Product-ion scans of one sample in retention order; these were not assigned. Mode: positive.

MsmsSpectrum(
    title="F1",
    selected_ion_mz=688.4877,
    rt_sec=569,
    mzs=[99.0802,108.0866,115.0749,117.0908,118.0945,157.1051,157.1220,175.1332,186.1248,233.1756,313.1992,331.2107,371.2422,389.2524,390.2550,447.2952,448.2963,503.3215,505.3372,506.3380,545.3682,561.3651,563.3795,564.3828,621.4202,622.4227,679.4628,680.4643],
    intensities=[223,104,145,773,97,212,228,579,137,306,319,299,212,787,235,999,213,154,934,266,104,121,717,219,526,238,422,174]
)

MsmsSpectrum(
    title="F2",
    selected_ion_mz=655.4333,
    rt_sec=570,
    mzs=[87.0411,389.2470,621.4109,632.4297,632.9335,633.9425,655.4338],
    intensities=[35,28,33,57,83,27,999]
)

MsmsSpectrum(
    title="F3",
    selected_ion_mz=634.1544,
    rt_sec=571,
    mzs=[91.0577,167.0562,223.0617,224.0631,225.0544,226.0507,227.0421,283.0485,286.0111,287.0101,288.0043,299.0637,300.0649,301.0609,302.0595,355.0730,356.0702,357.0688,358.0721,359.0294,359.0637,360.0387,361.0258,362.0317,373.0944,374.0942,432.0872,634.1543],
    intensities=[24,24,54,48,71,31,51,24,63,55,29,65,55,87,47,58,89,178,167,32,31,27,42,31,38,28,29,999]
)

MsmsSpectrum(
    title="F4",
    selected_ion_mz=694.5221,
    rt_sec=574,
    mzs=[115.0741,117.0916,157.1252,175.1331,186.1255,233.1764,313.1943,331.2119,371.2381,389.2522,445.2844,447.2970,448.2943,505.3330,561.3678,563.3822,619.4085,621.4197,622.4255,679.4547],
    intensities=[286,697,260,539,280,374,237,276,174,991,170,672,306,999,196,511,217,300,198,425]
)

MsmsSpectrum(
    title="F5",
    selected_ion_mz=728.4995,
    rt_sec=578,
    mzs=[117.0909,157.1030,175.1344,186.1244,233.1738,313.1981,331.2100,371.2435,389.2513,447.2961,448.2981,505.3374,506.3426,561.3644,563.3779,564.3828,621.4227,622.4269,679.4631,680.4648,726.5306,728.4999],
    intensities=[20,9,16,7,11,9,10,8,27,36,10,33,7,7,24,6,24,7,15,9,11,999]
)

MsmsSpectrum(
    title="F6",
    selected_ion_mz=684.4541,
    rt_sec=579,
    mzs=[87.0457,117.0935,200.1219,203.1294,233.1784,341.1962,359.2120,381.3797,389.2543,447.2909,475.2849,505.3333,533.3326,563.3765,564.3824,621.4142,622.4293,632.4178,645.6271,661.4474,661.9573,662.4593,662.9531,679.4631,684.4549],
    intensities=[20,10,5,12,9,14,5,10,15,9,7,18,7,11,9,7,6,7,8,44,36,11,7,21,999]
)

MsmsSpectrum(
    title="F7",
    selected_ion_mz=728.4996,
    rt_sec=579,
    mzs=[117.0909,157.1039,175.1330,186.1246,233.1765,313.1976,331.2106,371.2407,389.2521,390.2571,447.2949,448.2969,505.3360,506.3412,563.3779,564.3802,621.4205,622.4272,679.4619,680.4688,728.4998],
    intensities=[15,10,13,10,9,7,7,5,25,6,31,7,28,8,24,8,19,7,16,6,999]
)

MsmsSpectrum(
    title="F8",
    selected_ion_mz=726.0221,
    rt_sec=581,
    mzs=[99.0819,115.0753,117.0906,157.1033,157.1227,175.1334,186.1251,215.1459,233.1761,291.2171,313.1977,331.2108,371.2410,389.2534,390.2567,447.2948,448.2980,503.3228,505.3365,506.3406,561.3683,563.3786,564.3831,619.4030,621.4221,622.4241,679.4620,680.4639],
    intensities=[127,105,526,317,197,508,368,108,307,90,226,295,180,836,179,999,207,105,872,225,99,835,199,83,645,188,452,189]
)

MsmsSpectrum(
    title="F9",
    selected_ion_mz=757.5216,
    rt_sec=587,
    mzs=[99.0783,115.0751,117.0925,124.9998,157.1045,175.1326,184.0735,185.0778,186.1240,215.1476,233.1756,273.1862,291.2206,313.1975,371.2409,389.2542,447.2954,448.2974,505.3360,506.3420,563.3809,564.3818,621.4187,679.4585,680.4644,737.5054,738.5107,757.5205],
    intensities=[7,6,22,10,10,15,411,25,8,10,9,7,7,7,7,24,33,7,20,8,26,11,16,17,10,17,8,999]
)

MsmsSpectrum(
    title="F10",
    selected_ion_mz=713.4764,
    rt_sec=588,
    mzs=[87.0442,115.0750,117.0925,175.1312,203.1284,233.1772,261.1680,341.1979,387.2330,389.2525,417.2516,445.2781,447.2927,448.2935,505.3333,533.3345,563.3784,575.5085,577.5273,621.4229,622.4194,632.4344,679.4597,680.4734,690.4648,690.9702,691.4820,713.4765],
    intensities=[23,11,10,9,14,8,7,11,7,16,9,10,15,8,12,7,18,18,10,16,8,7,16,10,30,30,20,999]
)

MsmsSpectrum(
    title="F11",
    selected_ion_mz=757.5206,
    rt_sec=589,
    mzs=[117.0905,157.1036,157.1228,175.1332,184.0740,185.0763,186.1241,233.1758,313.2007,331.2110,371.2423,389.2517,390.2542,447.2952,448.2977,505.3357,506.3383,563.3772,564.3820,619.3970,621.4211,622.4198,679.4632,680.4671,737.5084,757.5204],
    intensities=[23,13,6,14,101,8,12,11,8,9,5,25,7,33,8,32,10,27,9,5,23,7,19,6,10,999]
)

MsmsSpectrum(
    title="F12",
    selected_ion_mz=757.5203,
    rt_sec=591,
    mzs=[117.0912,157.1042,175.1332,184.0740,186.1248,233.1747,313.2002,331.2097,389.2510,390.2542,447.2950,448.2975,505.3365,506.3381,563.3788,564.3831,621.4194,622.4240,679.4630,680.4669,737.5059,738.5113,757.5205],
    intensities=[17,9,11,38,13,8,8,9,24,7,30,7,31,10,27,9,23,8,19,7,14,7,999]
)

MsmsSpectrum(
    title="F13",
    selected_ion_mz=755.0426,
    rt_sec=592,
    mzs=[99.0814,115.0753,117.0908,157.1046,157.1193,175.1334,184.0740,186.1239,215.1444,233.1750,244.1671,313.2001,331.2091,371.2416,389.2525,390.2553,447.2953,448.2978,505.3355,506.3400,563.3774,564.3820,621.4199,622.4240,679.4627,680.4655,737.5046,738.5063],
    intensities=[118,126,570,301,204,526,503,416,140,299,140,179,262,180,749,183,979,241,999,249,869,204,727,244,535,178,486,204]
)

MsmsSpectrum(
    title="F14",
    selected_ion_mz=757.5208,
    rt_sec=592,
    mzs=[117.0908,157.1031,175.1330,184.0734,186.1246,233.1754,313.1991,331.2104,371.2412,389.2518,390.2563,447.2941,448.2975,505.3368,506.3396,563.3781,564.3809,621.4196,622.4233,679.4610,680.4665,737.5040,738.5082,757.5205],
    intensities=[17,9,13,18,10,8,6,8,5,23,6,28,8,28,8,26,8,24,8,17,6,12,5,999]
)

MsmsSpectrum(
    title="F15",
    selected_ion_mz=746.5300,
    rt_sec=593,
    mzs=[115.0752,117.0909,157.1047,157.1213,175.1332,186.1246,233.1767,307.2281,313.1996,331.2105,335.2596,337.2748,371.2418,389.2519,390.2546,447.2942,448.2986,505.3360,506.3389,563.3780,564.3821,621.4207,622.4253,679.4611,680.4658,732.5811,737.5030,738.5061],
    intensities=[165,670,235,242,539,231,343,222,242,289,577,166,169,772,171,999,262,871,241,714,217,620,219,473,184,138,394,158]
)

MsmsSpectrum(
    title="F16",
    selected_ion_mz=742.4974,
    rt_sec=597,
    mzs=[87.0454,99.0797,108.0863,115.0752,117.0909,157.1035,157.1233,175.1336,233.1770,313.2000,331.2110,371.2430,389.2522,390.2582,447.2938,448.2979,503.3208,505.3364,506.3408,561.3605,563.3787,603.5391,604.5375,621.4187,679.4642,680.4719,737.5019,742.4973],
    intensities=[43,39,42,73,149,36,65,104,66,46,66,55,172,36,193,40,50,180,41,54,139,112,38,141,119,43,88,999]
)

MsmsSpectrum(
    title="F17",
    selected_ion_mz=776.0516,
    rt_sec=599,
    mzs=[99.0797,108.0845,117.0907,157.1029,157.1221,175.1343,184.0747,186.1244,215.1459,233.1741,313.2001,331.2100,371.2406,389.2511,447.2942,448.2956,505.3367,506.3384,563.3781,564.3818,621.4203,622.4216,679.4631,680.4612,737.5016,738.5065,758.5877,759.6002],
    intensities=[179,153,784,204,250,524,196,415,143,409,260,303,151,622,922,143,999,268,832,190,811,184,593,165,415,251,480,226]
)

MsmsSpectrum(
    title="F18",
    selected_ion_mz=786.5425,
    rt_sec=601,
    mzs=[117.0909,157.1033,175.1335,184.0740,185.0766,186.1250,215.1464,233.1763,313.1997,331.2121,389.2534,390.2572,447.2941,448.2981,505.3367,506.3406,563.3790,564.3813,621.4196,622.4265,679.4611,680.4658,737.5057,738.5072,784.5902,786.5422],
    intensities=[14,7,15,227,14,14,6,10,7,8,21,6,30,7,30,10,29,10,26,10,20,8,15,6,13,999]
)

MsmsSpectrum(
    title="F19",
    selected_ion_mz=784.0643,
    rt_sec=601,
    mzs=[99.0805,115.0758,117.0911,157.1043,157.1211,175.1333,184.0738,185.0768,186.1252,215.1452,233.1762,244.1650,313.2008,331.2095,389.2516,390.2550,447.2944,448.2985,505.3361,506.3436,563.3792,564.3799,621.4220,622.4238,679.4634,680.4660,737.5023,738.5084],
    intensities=[36,37,134,83,58,122,999,51,116,40,74,35,55,64,158,43,241,48,227,72,233,65,164,54,147,47,119,53]
)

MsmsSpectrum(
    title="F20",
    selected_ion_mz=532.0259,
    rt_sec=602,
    mzs=[232.1103,251.0678,389.2542,447.2971,448.2998,505.3295,532.0237],
    intensities=[19,17,46,26,16,45,999]
)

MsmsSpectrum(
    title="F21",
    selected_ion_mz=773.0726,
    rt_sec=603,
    mzs=[99.0805,115.0752,117.0912,157.1039,157.1221,175.1334,186.1245,233.1745,313.1994,331.2111,371.2409,389.2523,390.2552,447.2944,448.2974,493.2787,505.3356,506.3391,519.2950,563.3791,564.3829,621.4197,622.4231,679.4612,680.4656,737.5043,738.5085,771.5042],
    intensities=[38,41,164,58,57,133,63,77,56,69,36,197,36,251,53,112,238,50,51,204,59,188,53,151,47,116,37,999]
)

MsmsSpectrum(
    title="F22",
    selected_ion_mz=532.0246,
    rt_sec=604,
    mzs=[117.0929,174.0706,175.0732,175.1319,203.0950,204.0927,209.0315,215.1402,232.1167,233.1100,247.0471,249.0614,307.1073,313.2037,331.2135,342.2163,389.2540,390.2530,409.2702,438.2916,447.2931,448.3041,505.3325,525.3458,530.0185,532.0247],
    intensities=[9,17,8,8,16,8,8,11,13,10,10,15,8,15,11,9,30,11,14,10,39,9,27,10,12,999]
)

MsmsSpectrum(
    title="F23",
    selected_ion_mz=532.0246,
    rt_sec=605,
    mzs=[117.0909,174.0733,175.0679,175.0931,175.1334,203.0954,204.0924,207.0225,209.0191,249.0595,305.0891,313.2029,365.1526,371.2429,389.2511,409.2652,438.2873,447.2933,448.3077,496.3326,505.3372,506.3428,530.0151,532.0237],
    intensities=[30,21,13,8,9,9,10,10,14,16,10,20,14,11,51,10,11,49,13,10,34,15,16,999]
)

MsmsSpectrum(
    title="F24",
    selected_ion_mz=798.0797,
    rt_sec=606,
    mzs=[99.0823,117.0905,137.1071,157.1189,175.1335,184.0731,186.1242,215.1447,233.1763,313.2003,331.2094,389.2550,447.2949,448.2992,505.3365,563.3779,564.3746,621.4208,679.4628,680.4587,737.5010,738.5100,794.5324,795.0309,795.5331,796.0275,796.5372,798.0749],
    intensities=[200,798,156,380,604,316,384,222,306,288,247,529,632,172,636,776,184,666,505,190,343,173,850,962,999,266,297,293]
)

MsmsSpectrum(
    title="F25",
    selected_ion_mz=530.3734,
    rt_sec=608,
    mzs=[389.2501,438.2984,447.2979],
    intensities=[999,808,831]
)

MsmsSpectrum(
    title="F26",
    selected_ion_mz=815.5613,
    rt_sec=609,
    mzs=[115.0750,117.0909,157.1039,175.1332,184.0740,186.1244,215.1485,233.1761,244.1700,273.1864,313.2000,331.2112,389.2541,447.2958,505.3385,506.3380,563.3781,564.3776,621.4184,679.4626,680.4703,737.5081,738.5026,786.5406,787.0490,787.5404,795.5420,815.5618],
    intensities=[6,24,10,17,31,17,6,15,7,6,7,9,21,33,41,6,20,7,42,28,9,19,13,22,11,8,12,999]
)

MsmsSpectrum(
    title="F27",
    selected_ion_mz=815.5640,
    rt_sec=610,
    mzs=[117.0908,157.1042,157.1221,175.1309,184.0728,186.1236,215.1464,233.1738,244.1627,291.2172,313.1996,331.2107,389.2508,447.2926,448.2950,505.3358,506.3416,563.3776,564.3840,621.4226,622.4246,679.4630,680.4648,737.5036,738.5089,795.5490,796.5525,815.5623],
    intensities=[21,10,11,9,10,21,9,11,5,5,10,11,27,31,8,36,10,34,12,31,9,23,10,19,10,16,7,999]
)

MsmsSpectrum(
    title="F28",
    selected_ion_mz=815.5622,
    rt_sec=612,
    mzs=[99.0804,117.0907,157.1039,157.1207,175.1329,186.1247,215.1457,233.1751,244.1660,313.1996,331.2095,371.2417,389.2524,447.2942,448.2958,505.3355,506.3409,563.3764,564.3817,621.4197,622.4227,679.4612,680.4667,737.5031,738.5092,795.5454,796.5503,815.5621],
    intensities=[5,18,11,8,15,19,7,10,6,7,10,6,26,31,8,36,11,29,10,33,9,29,9,22,11,14,8,999]
)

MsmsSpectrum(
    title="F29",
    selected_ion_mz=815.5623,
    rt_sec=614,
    mzs=[99.0807,117.0910,157.1037,157.1208,175.1336,186.1242,215.1459,233.1754,313.1997,331.2097,389.2522,447.2946,448.2985,505.3362,506.3382,563.3780,564.3813,621.4201,622.4220,679.4636,680.4633,737.5054,738.5076,795.5477,796.5494,815.5623],
    intensities=[6,15,8,7,13,13,5,8,7,6,21,28,7,30,8,26,9,29,10,25,9,19,7,14,6,999]
)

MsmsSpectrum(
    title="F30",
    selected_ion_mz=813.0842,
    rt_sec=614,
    mzs=[99.0805,117.0910,157.1046,157.1211,175.1332,186.1241,215.1460,233.1749,244.1666,313.1996,331.2118,371.2427,389.2526,390.2556,447.2945,448.2960,505.3361,506.3397,563.3789,564.3828,621.4194,622.4229,679.4627,680.4668,737.5051,738.5107,795.5462,796.5483],
    intensities=[150,568,311,290,523,473,204,380,165,205,244,134,717,140,959,213,999,281,947,269,951,320,848,282,637,253,492,236]
)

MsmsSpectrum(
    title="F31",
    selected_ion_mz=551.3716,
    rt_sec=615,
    mzs=[117.0918,174.0709,175.1331,249.0628,261.1380,307.1021,313.1985,322.2075,331.2100,351.2255,371.2415,380.2512,389.2523,390.2583,409.2683,409.7750,438.2861,445.2770,447.2950,448.2966,467.3079,467.8157,505.3362,506.3301,551.3713],
    intensities=[11,14,8,9,5,7,13,6,10,7,9,10,29,10,11,5,13,9,45,14,10,6,30,6,999]
)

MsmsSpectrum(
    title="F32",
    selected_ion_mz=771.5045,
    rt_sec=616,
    mzs=[305.2111,339.2912,340.2940,467.2682,489.2475,490.2506,491.2544,523.3264,524.3284,771.5040],
    intensities=[9,14,11,6,128,36,7,76,19,999]
)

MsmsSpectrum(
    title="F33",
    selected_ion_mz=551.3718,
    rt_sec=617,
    mzs=[117.0918,174.0732,313.2012,331.2090,351.2273,380.2471,389.2500,390.2539,409.2696,438.2830,438.7975,447.2944,448.2956,467.3078,503.3152,505.3343,506.3404,551.3716],
    intensities=[7,7,10,10,8,7,30,11,16,7,6,31,5,6,5,20,7,999]
)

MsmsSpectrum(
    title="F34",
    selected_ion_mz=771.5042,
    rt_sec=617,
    mzs=[184.0738,305.2116,339.2910,340.2945,467.2638,489.2464,490.2497,491.2557,523.3257,524.3311,771.5045],
    intensities=[9,9,15,12,6,129,40,8,75,20,999]
)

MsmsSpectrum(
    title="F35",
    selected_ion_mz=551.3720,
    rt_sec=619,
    mzs=[117.0917,233.1765,313.1993,331.2124,351.2267,371.2441,380.2438,389.2504,409.2666,438.2891,447.2930,448.3009,467.8124,496.3250,505.3396,506.3410,551.3711],
    intensities=[11,6,12,10,7,6,12,28,8,9,44,6,5,6,29,7,999]
)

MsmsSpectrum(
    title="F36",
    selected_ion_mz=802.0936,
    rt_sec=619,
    mzs=[99.0805,115.0752,117.0908,157.1042,157.1219,175.1333,186.1239,215.1493,233.1754,313.1998,331.2093,371.2408,389.2520,447.2946,448.2976,505.3362,506.3396,563.3789,564.3825,621.4207,622.4244,679.4622,680.4658,737.5060,738.5085,795.5453,796.5488,800.5387],
    intensities=[70,95,314,124,125,240,134,62,160,101,118,69,376,445,112,408,118,376,108,369,110,319,122,261,87,170,63,999]
)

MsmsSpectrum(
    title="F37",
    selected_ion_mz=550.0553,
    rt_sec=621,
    mzs=[99.0798,117.0903,255.1597,313.2012,389.2492,390.2579,438.2959,447.2919,458.2999,505.3346,506.3361,547.3717],
    intensities=[464,656,383,399,519,383,596,999,474,666,490,464]
)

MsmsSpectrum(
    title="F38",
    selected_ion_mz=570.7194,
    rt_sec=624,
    mzs=[117.0907,175.1346,313.1991,331.2117,342.2182,351.2248,371.2427,380.2482,380.7547,387.2329,389.2505,409.2700,409.7687,438.2919,438.7895,447.2924,448.3015,467.3097,496.3310,505.3331,506.3383,525.3491,563.3789,564.3794,570.7188],
    intensities=[7,6,11,8,6,6,8,10,6,5,20,8,7,11,6,27,7,7,6,21,6,6,24,8,999]
)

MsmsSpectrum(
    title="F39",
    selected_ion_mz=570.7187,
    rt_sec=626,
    mzs=[117.0909,175.1348,313.1997,331.2113,351.2288,371.2431,380.2468,389.2537,409.2666,409.7711,438.2881,438.7927,447.2938,467.3116,496.3315,503.3195,505.3349,506.3385,563.3797,564.3801,570.7184],
    intensities=[8,6,7,10,7,7,11,27,11,6,13,6,23,8,7,6,26,7,22,7,999]
)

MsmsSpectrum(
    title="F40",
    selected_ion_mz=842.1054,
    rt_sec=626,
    mzs=[99.0809,115.0752,117.0908,157.1036,157.1210,175.1329,186.1240,215.1460,233.1754,244.1659,313.2001,331.2103,389.2522,390.2566,447.2935,448.2983,505.3351,506.3403,563.3777,564.3790,621.4196,622.4226,679.4615,680.4647,737.5029,738.5062,795.5456,796.5487],
    intensities=[162,175,517,330,267,490,477,228,301,187,193,189,629,129,907,230,944,232,999,282,955,313,904,357,736,282,535,222]
)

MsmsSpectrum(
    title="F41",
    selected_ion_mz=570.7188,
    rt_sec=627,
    mzs=[117.0910,313.1982,331.2111,371.2419,380.2477,389.2512,409.2658,438.2889,447.2926,448.2992,467.3079,496.3313,505.3375,506.3404,563.3781,564.3841,570.7184],
    intensities=[7,9,7,6,8,19,9,11,22,5,7,6,22,5,20,6,999]
)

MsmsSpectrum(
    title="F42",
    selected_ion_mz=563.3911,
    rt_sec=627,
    mzs=[117.0909,157.1024,175.1330,186.1242,233.1760,313.2001,322.2038,331.2078,342.2202,351.2236,371.2419,380.2475,380.7502,389.2521,409.2675,409.7710,429.2854,438.2880,438.7906,447.2943,448.2981,467.3106,467.8092,496.3280,496.8336,505.3361,506.3403,545.3703],
    intensities=[423,185,251,178,168,333,158,251,161,333,255,572,222,843,651,270,242,519,200,999,265,445,199,311,161,712,166,168]
)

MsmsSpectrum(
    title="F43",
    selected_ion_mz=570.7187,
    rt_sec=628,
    mzs=[117.0909,175.1329,285.2437,313.2003,331.2109,371.2423,380.2468,389.2518,409.2673,438.2878,447.2938,448.2961,467.3092,496.3297,505.3355,506.3380,563.3786,570.7189],
    intensities=[6,6,6,8,8,8,7,21,11,10,30,7,9,6,23,5,23,999]
)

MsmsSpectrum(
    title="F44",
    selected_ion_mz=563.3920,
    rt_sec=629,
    mzs=[117.0910,157.1037,175.1334,186.1230,233.1749,313.1990,331.2090,342.2221,351.2254,371.2413,380.2468,380.7498,389.2521,390.2568,409.2680,409.7722,429.2852,438.2894,438.7896,447.2939,448.2965,467.3104,467.8122,487.3278,496.3311,496.8356,505.3372,506.3403],
    intensities=[433,160,285,145,163,380,260,210,337,273,591,255,999,221,611,284,233,508,306,911,302,422,199,156,284,142,649,171]
)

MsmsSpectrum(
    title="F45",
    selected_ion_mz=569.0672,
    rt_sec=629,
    mzs=[117.0906,175.1325,186.1245,285.2437,313.1987,331.2112,339.2909,351.2248,371.2427,380.2519,380.7513,389.2504,390.2571,409.2680,429.2840,438.2877,447.2942,448.2953,467.3107,467.8117,496.3314,503.3219,505.3359,506.3391,554.3710,563.3792,564.3805],
    intensities=[181,184,161,207,283,269,162,169,198,309,150,776,154,252,162,315,999,203,337,146,192,160,784,176,163,922,218]
)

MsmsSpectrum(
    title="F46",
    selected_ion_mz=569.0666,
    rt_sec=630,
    mzs=[117.0908,175.1332,186.1233,313.2003,331.2112,342.2213,351.2258,371.2418,380.2473,380.7487,389.2544,390.2556,409.2675,409.7700,429.2824,438.2892,438.7899,447.2933,448.2979,467.3062,467.8124,496.3298,503.3210,505.3367,506.3384,525.3499,563.3790,564.3807],
    intensities=[362,219,173,384,428,153,239,192,330,151,903,168,565,215,273,345,181,999,272,394,172,245,153,999,376,174,969,350]
)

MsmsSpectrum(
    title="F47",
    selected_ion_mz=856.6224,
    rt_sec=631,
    mzs=[99.0801,115.0752,117.0914,157.1053,157.1196,175.1332,186.1248,233.1750,283.0204,331.2128,389.2538,447.2950,505.3353,506.3363,563.3785,564.3845,621.4163,622.4196,679.4586,680.4641,737.5058,795.5449,796.5524,853.0714,853.5722,854.0800,854.5803,856.6235],
    intensities=[216,255,658,382,308,575,451,393,420,229,510,818,774,236,823,207,569,280,657,240,559,382,238,904,999,366,325,528]
)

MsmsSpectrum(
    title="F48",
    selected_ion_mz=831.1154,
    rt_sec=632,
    mzs=[99.0802,115.0751,117.0910,157.1039,157.1211,175.1329,186.1240,233.1758,313.1988,331.2102,371.2414,389.2519,447.2946,448.2970,505.3361,506.3398,561.3646,563.3781,564.3818,621.4208,622.4215,679.4623,680.4653,737.5041,738.5087,795.5470,796.5483,829.5598],
    intensities=[130,132,417,177,185,347,187,220,142,158,89,449,584,123,524,131,88,533,136,478,137,438,157,343,137,254,111,999]
)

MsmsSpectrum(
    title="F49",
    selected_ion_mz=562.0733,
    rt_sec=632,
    mzs=[117.0912,157.1031,175.1332,233.1754,313.2000,331.2108,342.2210,351.2235,351.7268,371.2414,380.2461,380.7490,389.2518,390.2559,409.2682,409.7690,429.2867,438.2851,438.7908,445.2807,447.2958,448.2975,467.3090,467.8100,496.3325,496.8323,503.3186,505.3340],
    intensities=[454,261,260,184,356,293,294,350,222,419,596,303,876,241,849,374,308,509,278,158,999,260,579,324,257,192,204,596]
)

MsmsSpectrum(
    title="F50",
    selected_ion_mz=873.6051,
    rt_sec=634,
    mzs=[99.0804,117.0912,157.1029,157.1214,175.1333,186.1248,215.1454,233.1753,244.1677,313.2018,331.2090,389.2525,447.2952,448.2974,505.3363,506.3399,563.3769,564.3832,621.4212,622.4265,679.4613,680.4634,737.5010,738.5092,795.5443,796.5500,853.5847,873.6038],
    intensities=[8,20,11,12,22,21,12,15,9,9,12,30,31,10,43,10,37,12,39,14,36,17,31,13,27,9,14,999]
)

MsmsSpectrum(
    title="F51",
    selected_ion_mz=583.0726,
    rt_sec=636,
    mzs=[117.0900,175.1344,186.1240,233.1760,313.2021,331.2093,342.2188,351.2247,351.7276,371.2430,380.2443,380.7506,389.2520,400.2608,409.2672,409.7689,429.2872,438.2896,438.7899,447.2948,448.2965,467.3103,467.8092,496.3308,496.8293,505.3358,525.3519,563.3796],
    intensities=[480,318,227,179,417,284,175,355,171,295,539,285,812,177,676,312,178,650,318,999,253,553,309,428,165,782,222,405]
)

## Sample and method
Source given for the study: food metagenome
Acquired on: maXis
Method: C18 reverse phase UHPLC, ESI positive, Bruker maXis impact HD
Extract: ethanol-water (19:1)
Food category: food_source_NOS
Setting: solid material, frozen
Material: Algae_dried
Study: GFOP - Food - Beverage - Data set 1
Keywords: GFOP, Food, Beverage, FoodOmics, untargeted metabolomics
